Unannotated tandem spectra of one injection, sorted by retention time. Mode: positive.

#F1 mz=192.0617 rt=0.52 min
82.014 <4>
86.993 <4>
100.025 <16>
105.004 <7>
110.009 <13>
128.019 <100>
146.030 <9>

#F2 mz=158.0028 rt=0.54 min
78.998 <26>
97.008 <55>
106.992 <100>
125.002 <100>
158.003 <3>

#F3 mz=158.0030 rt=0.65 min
78.998 <20>
84.960 <5>
97.008 <57>
98.080 <3>
106.992 <91>
117.074 <4>
125.003 <100>

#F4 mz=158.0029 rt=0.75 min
78.998 <19>
84.960 <10>
97.008 <52>
98.080 <5>
102.092 <4>
106.992 <82>
116.071 <3>
117.074 <6>
123.117 <5>
125.003 <100>

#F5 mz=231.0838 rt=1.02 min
81.070 <2>
83.050 <3>
84.045 <2>
84.081 <5>
86.097 <4>
93.070 <3>
98.060 <4>
101.108 <6>
109.065 <2>
109.102 <4>
110.060 <3>
112.076 <2>
113.060 <2>
122.060 <2>
123.068 <2>
129.102 <2>
130.086 <2>
140.071 <4>
181.170 <2>
185.132 <2>
186.129 <3>
189.125 <2>
199.058 <4>
199.108 <2>
213.121 <6>
213.197 <2>
214.123 <6>
231.084 <100>

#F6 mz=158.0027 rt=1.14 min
78.998 <19>
97.008 <56>
106.992 <84>
125.003 <100>

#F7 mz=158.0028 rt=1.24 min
78.998 <21>
97.008 <56>
98.060 <4>
106.992 <91>
125.003 <100>
158.003 <3>

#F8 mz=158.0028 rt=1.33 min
78.998 <20>
97.008 <54>
98.060 <4>
106.992 <88>
125.003 <100>

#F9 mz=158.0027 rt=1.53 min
78.998 <21>
97.008 <55>
98.061 <4>
106.992 <86>
125.003 <100>
158.003 <3>

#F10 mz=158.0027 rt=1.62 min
78.998 <19>
97.008 <56>
98.061 <5>
106.992 <83>
125.003 <100>

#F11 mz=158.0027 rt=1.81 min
78.998 <20>
97.008 <53>
98.060 <4>
106.992 <86>
125.003 <100>

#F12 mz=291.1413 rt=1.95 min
91.055 <1>
95.086 <1>
105.070 <2>
119.086 <2>
124.076 <1>
131.086 <1>
135.080 <1>
136.076 <2>
145.066 <1>
149.096 <1>
157.100 <1>
161.095 <1>
175.112 <1>
190.086 <1>
202.123 <2>
204.103 <1>
209.135 <2>
227.143 <1>
231.138 <1>
245.129 <1>
246.111 <2>
263.139 <1>
273.084 <3>
273.124 <5>
273.160 <32>
274.109 <1>
274.143 <1>
291.139 <100>

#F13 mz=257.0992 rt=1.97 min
81.070 <3>
83.050 <2>
84.081 <2>
85.065 <3>
91.054 <2>
93.070 <2>
95.050 <3>
98.060 <3>
105.070 <2>
113.060 <2>
119.085 <3>
123.081 <4>
161.096 <2>
165.091 <3>
166.086 <2>
167.070 <3>
175.111 <2>
179.106 <3>
183.116 <3>
197.095 <3>
211.111 <3>
212.109 <2>
213.099 <2>
213.140 <2>
215.103 <6>
239.142 <2>
240.085 <3>
257.099 <100>

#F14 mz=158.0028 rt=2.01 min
78.998 <20>
90.092 <6>
97.008 <54>
98.061 <4>
98.097 <4>
106.992 <89>
125.003 <100>

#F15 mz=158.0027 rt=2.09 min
78.998 <21>
97.008 <56>
98.061 <3>
98.097 <4>
106.992 <88>
125.003 <100>

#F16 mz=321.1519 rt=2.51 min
303.141 <100>
321.150 <62>

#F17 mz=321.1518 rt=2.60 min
303.141 <100>
321.151 <62>

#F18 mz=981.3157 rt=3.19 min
97.029 <4>
98.061 <4>
106.952 <5>
109.029 <6>
127.039 <5>
138.055 <20>
211.057 <5>
226.069 <14>
233.876 <4>
275.153 <4>
287.075 <15>
343.100 <4>
395.228 <4>
472.142 <100>
490.152 <15>
533.190 <4>
597.188 <10>
861.278 <7>
921.294 <24>
981.313 <15>

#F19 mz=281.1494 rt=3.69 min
87.045 <19>
95.049 <5>
96.081 <5>
103.039 <4>
107.086 <4>
109.065 <6>
119.086 <5>
122.060 <8>
124.076 <16>
137.096 <5>
175.111 <5>
189.128 <4>
190.122 <6>
192.102 <4>
203.106 <4>
204.102 <5>
208.133 <11>
217.123 <5>
218.118 <8>
222.113 <4>
235.144 <6>
236.128 <18>
246.113 <7>
249.123 <8>
253.155 <9>
263.139 <26>
264.122 <18>
281.148 <100>

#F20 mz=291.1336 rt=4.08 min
95.050 <3>
109.065 <4>
124.076 <36>
126.055 <5>
136.076 <5>
138.091 <3>
139.039 <3>
143.086 <3>
145.101 <3>
157.101 <4>
168.065 <5>
185.096 <3>
187.111 <3>
200.107 <8>
202.123 <8>
203.106 <3>
228.103 <8>
230.120 <6>
245.129 <50>
245.153 <4>
246.112 <28>
248.128 <4>
259.108 <8>
263.139 <10>
273.123 <26>
273.158 <7>
274.107 <15>
291.133 <100>

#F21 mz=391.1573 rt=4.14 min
81.070 <1>
84.081 <1>
86.097 <2>
93.070 <1>
97.065 <1>
107.086 <1>
109.065 <2>
129.102 <1>
149.023 <28>
159.116 <1>
161.095 <1>
167.033 <2>
173.096 <1>
175.075 <1>
225.126 <1>
327.160 <1>
331.127 <1>
333.152 <35>
350.162 <1>
355.121 <2>
356.144 <1>
373.127 <4>
373.170 <3>
374.168 <1>
391.154 <100>

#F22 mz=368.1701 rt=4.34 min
133.101 <11>
135.081 <12>
157.101 <14>
161.096 <11>
171.117 <11>
187.112 <13>
213.127 <12>
227.107 <11>
241.123 <17>
243.138 <12>
245.118 <12>
259.134 <13>
269.118 <22>
269.153 <14>
287.128 <49>
287.164 <18>
297.113 <10>
305.139 <35>
315.123 <37>
315.159 <26>
323.146 <15>
332.151 <15>
333.134 <86>
333.170 <28>
350.161 <22>
351.145 <100>
351.181 <19>
368.169 <62>

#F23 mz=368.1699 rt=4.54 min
145.101 <13>
199.112 <13>
213.128 <13>
217.123 <12>
227.107 <15>
231.138 <13>
241.123 <23>
243.137 <22>
245.118 <15>
259.133 <15>
269.116 <23>
269.154 <15>
273.113 <13>
287.128 <50>
287.164 <24>
289.144 <12>
297.113 <15>
305.139 <42>
305.174 <12>
315.123 <57>
315.159 <34>
332.150 <16>
333.133 <97>
333.171 <46>
350.162 <26>
351.145 <100>
351.181 <25>
368.174 <65>

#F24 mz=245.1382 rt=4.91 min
79.055 <13>
81.070 <18>
83.050 <5>
83.086 <23>
86.097 <6>
91.055 <6>
93.070 <8>
95.086 <6>
97.102 <82>
105.070 <5>
107.086 <28>
109.101 <5>
111.081 <5>
117.070 <4>
119.086 <5>
121.101 <4>
123.117 <4>
125.096 <100>
135.080 <12>
143.107 <7>
147.116 <8>
153.091 <6>
171.102 <28>
177.091 <5>
189.112 <70>
200.107 <4>
227.127 <44>
245.137 <67>

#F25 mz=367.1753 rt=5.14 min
81.070 <15>
109.065 <17>
119.086 <18>
121.065 <16>
131.086 <16>
133.101 <15>
145.101 <20>
159.117 <18>
173.096 <16>
187.112 <15>
203.107 <15>
205.123 <16>
215.107 <15>
229.123 <16>
243.138 <34>
271.133 <18>
285.149 <22>
289.143 <17>
303.124 <17>
303.160 <27>
313.143 <16>
331.117 <16>
331.154 <41>
332.153 <21>
349.124 <22>
349.164 <42>
350.163 <38>
367.172 <100>

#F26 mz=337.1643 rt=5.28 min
107.086 <12>
121.065 <10>
123.081 <10>
145.101 <10>
149.096 <9>
157.101 <13>
164.071 <19>
171.117 <11>
173.096 <13>
175.112 <10>
182.081 <10>
185.133 <11>
187.112 <11>
213.128 <11>
217.122 <12>
227.143 <10>
231.138 <10>
245.154 <10>
255.137 <16>
259.133 <11>
273.149 <22>
283.133 <10>
291.159 <14>
301.143 <25>
319.117 <11>
319.155 <30>
320.151 <13>
337.163 <100>

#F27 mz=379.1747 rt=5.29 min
81.070 <7>
95.050 <7>
109.065 <7>
119.086 <8>
159.081 <7>
161.096 <8>
171.117 <7>
173.096 <7>
175.112 <6>
199.111 <7>
227.144 <6>
241.122 <6>
255.138 <8>
269.154 <10>
273.148 <7>
297.149 <13>
301.144 <7>
315.122 <6>
315.160 <15>
317.173 <6>
325.143 <6>
333.168 <10>
343.154 <20>
344.154 <7>
361.126 <11>
361.166 <26>
362.164 <14>
379.173 <100>

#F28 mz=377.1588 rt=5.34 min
84.081 <7>
93.070 <4>
95.050 <5>
98.097 <5>
107.086 <5>
109.065 <6>
111.081 <12>
119.086 <5>
121.065 <5>
133.101 <4>
145.101 <5>
159.117 <4>
173.096 <5>
225.127 <4>
239.143 <5>
253.122 <4>
295.132 <5>
295.169 <5>
306.278 <10>
313.143 <8>
315.158 <5>
331.156 <7>
341.138 <7>
341.176 <5>
359.150 <14>
359.190 <7>
360.145 <4>
377.159 <100>

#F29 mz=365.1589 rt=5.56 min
81.070 <21>
93.070 <14>
95.086 <14>
107.086 <16>
109.065 <12>
119.086 <13>
126.091 <35>
145.101 <13>
157.102 <12>
159.117 <12>
183.117 <12>
185.133 <13>
213.127 <15>
241.122 <14>
255.137 <19>
259.133 <13>
283.133 <19>
283.169 <12>
301.143 <29>
301.180 <12>
305.138 <12>
319.151 <21>
329.138 <29>
329.175 <24>
347.146 <40>
347.191 <18>
348.146 <17>
365.157 <100>

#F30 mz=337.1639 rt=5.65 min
107.086 <11>
109.065 <13>
119.086 <15>
123.081 <13>
145.101 <13>
157.101 <15>
159.117 <13>
171.117 <17>
173.081 <11>
173.096 <12>
175.112 <17>
185.132 <16>
187.112 <12>
213.127 <19>
227.107 <12>
227.143 <12>
231.138 <17>
245.154 <14>
255.138 <16>
259.132 <16>
273.149 <33>
277.144 <12>
283.133 <12>
291.160 <17>
301.144 <37>
319.155 <52>
320.152 <17>
337.163 <100>

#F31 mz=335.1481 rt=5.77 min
105.070 <9>
114.092 <28>
119.086 <9>
128.082 <11>
135.081 <9>
145.101 <10>
157.101 <9>
159.117 <12>
161.096 <11>
171.117 <9>
173.096 <9>
187.111 <13>
197.132 <12>
201.128 <10>
215.107 <10>
225.127 <9>
229.121 <11>
243.136 <12>
257.127 <25>
271.133 <18>
285.121 <11>
289.144 <19>
299.128 <11>
299.164 <15>
303.135 <17>
317.139 <29>
317.176 <19>
335.147 <100>

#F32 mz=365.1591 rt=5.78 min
107.086 <11>
109.065 <12>
119.086 <12>
123.080 <13>
126.091 <15>
157.101 <17>
159.117 <12>
161.096 <11>
171.117 <12>
187.112 <12>
213.128 <12>
217.122 <11>
231.138 <11>
241.122 <16>
255.138 <12>
259.133 <13>
273.149 <13>
283.133 <15>
283.170 <13>
301.144 <33>
301.180 <15>
319.155 <18>
329.144 <19>
329.171 <20>
347.146 <33>
347.185 <23>
348.150 <11>
365.157 <100>

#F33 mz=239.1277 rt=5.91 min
83.050 <23>
85.029 <98>
89.060 <35>
93.070 <23>
95.086 <45>
97.065 <50>
107.086 <55>
109.065 <25>
109.102 <37>
123.080 <26>
125.096 <66>
133.101 <32>
135.081 <24>
137.096 <77>
139.075 <29>
151.112 <27>
153.091 <25>
161.096 <45>
163.075 <32>
175.112 <23>
179.107 <82>
181.086 <29>
193.122 <48>
197.117 <43>
203.107 <30>
221.117 <61>
221.152 <27>
239.127 <100>

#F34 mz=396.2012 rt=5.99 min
81.070 <12>
171.117 <12>
214.159 <15>
229.122 <11>
241.122 <12>
243.139 <11>
255.138 <15>
257.154 <12>
259.134 <11>
269.154 <24>
271.170 <16>
287.131 <14>
287.164 <13>
297.149 <30>
299.165 <11>
301.143 <15>
315.159 <50>
319.154 <13>
325.145 <15>
333.133 <15>
333.170 <36>
343.154 <55>
343.191 <13>
355.152 <22>
361.127 <25>
361.165 <100>
379.137 <20>
379.176 <82>

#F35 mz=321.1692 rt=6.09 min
87.045 <29>
95.086 <9>
107.086 <9>
109.065 <9>
119.086 <10>
133.101 <10>
145.101 <10>
157.101 <10>
159.117 <12>
161.096 <8>
171.117 <12>
173.097 <10>
173.133 <9>
187.112 <8>
201.127 <9>
215.144 <11>
219.102 <12>
229.123 <9>
233.115 <11>
243.138 <18>
257.154 <19>
261.109 <14>
261.148 <11>
275.165 <13>
285.149 <23>
303.122 <11>
303.159 <42>
321.169 <100>

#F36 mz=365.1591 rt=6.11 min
81.070 <16>
93.070 <21>
95.086 <16>
107.086 <20>
109.065 <16>
119.086 <18>
145.101 <17>
157.101 <17>
159.117 <18>
161.097 <16>
171.117 <23>
213.128 <16>
215.125 <24>
241.122 <19>
255.138 <21>
257.154 <20>
273.148 <19>
283.133 <21>
283.169 <26>
301.144 <37>
301.180 <20>
319.154 <23>
329.138 <25>
329.175 <34>
347.149 <43>
347.186 <39>
348.150 <16>
365.157 <100>

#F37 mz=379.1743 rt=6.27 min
81.071 <6>
95.050 <6>
95.086 <6>
105.070 <7>
109.065 <6>
109.102 <6>
119.086 <6>
121.065 <6>
123.081 <6>
133.101 <7>
145.101 <8>
147.081 <7>
157.101 <7>
159.117 <8>
161.096 <7>
173.096 <6>
185.096 <6>
213.128 <6>
255.138 <7>
269.154 <10>
297.149 <11>
315.160 <14>
319.154 <7>
333.170 <10>
343.154 <14>
361.165 <24>
362.164 <10>
379.173 <100>

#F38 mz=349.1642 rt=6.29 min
93.070 <10>
95.050 <9>
105.070 <10>
119.086 <9>
123.080 <12>
133.101 <11>
135.081 <13>
145.101 <12>
149.097 <10>
157.101 <12>
171.117 <11>
183.117 <9>
197.133 <11>
201.127 <12>
239.143 <10>
243.138 <14>
257.153 <12>
267.138 <10>
269.154 <9>
285.149 <20>
285.185 <10>
289.144 <11>
303.159 <19>
313.144 <19>
313.181 <15>
331.154 <38>
331.190 <18>
349.163 <100>

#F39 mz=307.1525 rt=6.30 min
81.070 <4>
91.055 <5>
105.070 <4>
107.086 <5>
119.086 <5>
123.081 <4>
126.022 <6>
133.101 <5>
135.080 <4>
145.101 <5>
151.076 <4>
159.117 <5>
161.096 <4>
177.089 <7>
187.112 <5>
189.127 <4>
201.128 <4>
215.143 <4>
229.123 <5>
243.138 <8>
247.133 <4>
249.111 <6>
261.148 <8>
271.136 <5>
271.167 <6>
289.144 <11>
289.179 <8>
307.152 <100>

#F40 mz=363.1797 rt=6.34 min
81.070 <33>
83.050 <29>
93.070 <33>
107.086 <33>
109.065 <27>
119.086 <31>
121.102 <31>
123.081 <34>
133.102 <36>
135.081 <31>
145.102 <31>
157.102 <35>
159.117 <28>
171.117 <35>
211.149 <28>
239.143 <30>
243.138 <27>
257.154 <31>
271.169 <29>
281.154 <39>
285.149 <38>
299.164 <71>
303.160 <31>
317.176 <42>
327.160 <68>
345.132 <50>
345.170 <100>
346.169 <32>

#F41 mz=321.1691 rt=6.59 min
83.050 <8>
93.070 <8>
95.050 <8>
95.086 <8>
107.086 <9>
109.065 <8>
121.101 <7>
133.101 <8>
145.101 <12>
157.101 <10>
159.081 <8>
159.117 <10>
161.096 <8>
171.117 <9>
173.132 <9>
175.112 <8>
187.112 <10>
197.133 <7>
215.144 <9>
229.159 <8>
243.139 <12>
257.154 <19>
261.148 <13>
263.126 <8>
275.164 <15>
285.149 <18>
303.159 <34>
321.168 <100>

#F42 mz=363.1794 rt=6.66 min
81.071 <18>
95.086 <23>
105.070 <17>
107.086 <28>
109.065 <21>
119.086 <28>
133.101 <17>
135.081 <17>
145.102 <19>
157.101 <21>
159.117 <20>
171.117 <20>
201.128 <18>
229.123 <19>
239.143 <29>
253.159 <18>
257.154 <26>
271.170 <20>
281.153 <22>
285.147 <32>
299.165 <53>
301.178 <18>
303.158 <32>
317.174 <30>
327.160 <58>
345.132 <22>
345.170 <100>
346.170 <26>

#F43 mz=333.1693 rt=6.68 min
81.070 <8>
93.070 <9>
95.086 <9>
97.065 <8>
105.070 <8>
107.086 <14>
109.065 <8>
119.086 <10>
133.101 <9>
135.081 <9>
143.086 <8>
157.101 <11>
159.117 <10>
161.096 <9>
171.117 <9>
183.117 <8>
227.143 <8>
229.123 <8>
251.143 <7>
255.138 <8>
269.154 <11>
273.148 <9>
287.164 <17>
297.148 <10>
315.121 <9>
315.159 <32>
315.196 <9>
333.168 <100>

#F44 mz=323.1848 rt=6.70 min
93.070 <10>
95.086 <16>
97.065 <11>
107.086 <11>
109.065 <10>
113.096 <12>
119.086 <15>
121.101 <11>
133.101 <12>
147.117 <11>
151.075 <17>
155.107 <15>
159.117 <10>
161.096 <12>
171.117 <10>
173.133 <12>
175.112 <11>
189.127 <12>
231.137 <12>
235.133 <22>
245.155 <16>
259.133 <16>
259.169 <17>
277.143 <13>
287.165 <23>
305.139 <17>
305.175 <31>
323.184 <100>

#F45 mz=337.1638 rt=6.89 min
81.070 <13>
93.070 <15>
105.070 <13>
107.086 <16>
109.102 <15>
119.086 <17>
121.101 <12>
135.081 <16>
145.101 <15>
161.095 <17>
171.117 <12>
185.133 <13>
213.127 <23>
217.122 <15>
227.144 <13>
231.137 <16>
245.154 <17>
255.138 <14>
259.133 <56>
273.149 <34>
277.143 <12>
291.159 <16>
301.144 <26>
302.148 <20>
319.154 <46>
319.191 <22>
320.157 <22>
337.163 <100>

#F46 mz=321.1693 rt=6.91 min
83.050 <8>
95.086 <8>
97.065 <7>
107.086 <12>
109.065 <8>
109.102 <9>
119.085 <10>
131.086 <8>
133.101 <9>
135.080 <9>
145.101 <10>
149.096 <8>
157.101 <8>
159.117 <11>
161.096 <10>
171.117 <12>
173.096 <10>
173.132 <9>
187.148 <8>
215.144 <12>
239.143 <9>
243.137 <16>
257.154 <25>
261.149 <14>
275.164 <16>
285.149 <16>
303.159 <30>
321.168 <100>

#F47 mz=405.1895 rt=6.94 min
81.070 <7>
93.071 <11>
95.086 <7>
97.065 <8>
109.065 <7>
119.086 <8>
121.066 <6>
131.085 <6>
133.101 <7>
143.071 <7>
145.102 <6>
147.081 <6>
151.076 <6>
157.102 <9>
161.096 <6>
173.096 <8>
183.116 <7>
189.113 <6>
227.128 <8>
281.155 <7>
323.164 <7>
327.161 <6>
341.175 <10>
345.169 <8>
369.169 <11>
373.164 <6>
387.175 <15>
405.188 <100>

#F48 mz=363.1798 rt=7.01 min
81.071 <7>
91.055 <6>
95.086 <7>
105.071 <7>
107.086 <8>
109.065 <6>
119.086 <7>
121.066 <6>
121.102 <7>
123.081 <7>
133.102 <8>
157.049 <6>
157.102 <6>
159.117 <7>
161.097 <6>
171.117 <8>
243.139 <7>
253.159 <7>
257.154 <8>
271.169 <10>
281.154 <6>
285.149 <6>
299.165 <16>
317.173 <10>
327.160 <15>
327.196 <6>
345.170 <26>
363.179 <100>

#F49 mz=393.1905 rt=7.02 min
81.071 <13>
93.070 <16>
95.050 <14>
107.086 <12>
109.065 <13>
119.086 <12>
121.101 <11>
123.081 <11>
131.086 <12>
133.101 <12>
135.081 <13>
145.102 <14>
149.096 <15>
157.101 <11>
159.117 <12>
161.096 <11>
269.154 <12>
283.169 <11>
311.164 <12>
315.160 <14>
329.175 <22>
339.160 <12>
347.186 <12>
357.171 <23>
358.172 <14>
375.180 <28>
376.182 <15>
393.187 <100>

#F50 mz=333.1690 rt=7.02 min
95.086 <12>
105.070 <9>
107.086 <14>
109.065 <10>
119.086 <12>
121.102 <10>
133.102 <8>
147.081 <8>
157.101 <11>
159.081 <9>
159.117 <9>
161.096 <9>
171.117 <8>
173.133 <11>
199.112 <8>
209.116 <13>
227.143 <8>
241.158 <11>
245.154 <10>
255.139 <11>
269.154 <18>
273.149 <9>
275.163 <12>
287.164 <22>
297.148 <16>
315.159 <33>
315.195 <10>
333.168 <100>

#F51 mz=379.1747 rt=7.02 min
81.070 <15>
95.086 <14>
105.070 <12>
107.086 <15>
109.065 <18>
109.102 <12>
121.101 <12>
123.081 <12>
133.101 <12>
135.081 <18>
145.101 <13>
147.080 <13>
157.101 <18>
159.117 <14>
171.118 <14>
175.112 <14>
183.117 <13>
189.128 <14>
191.107 <13>
257.154 <13>
315.159 <16>
333.169 <17>
343.153 <14>
343.190 <14>
344.156 <18>
361.164 <29>
362.165 <24>
379.172 <100>

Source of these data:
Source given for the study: environmental samples
Acquired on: Q Exactive
Preparation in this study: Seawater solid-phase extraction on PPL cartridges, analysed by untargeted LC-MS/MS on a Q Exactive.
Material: coastal sea water DOM
Extract: PPL solid-phase extraction
Project: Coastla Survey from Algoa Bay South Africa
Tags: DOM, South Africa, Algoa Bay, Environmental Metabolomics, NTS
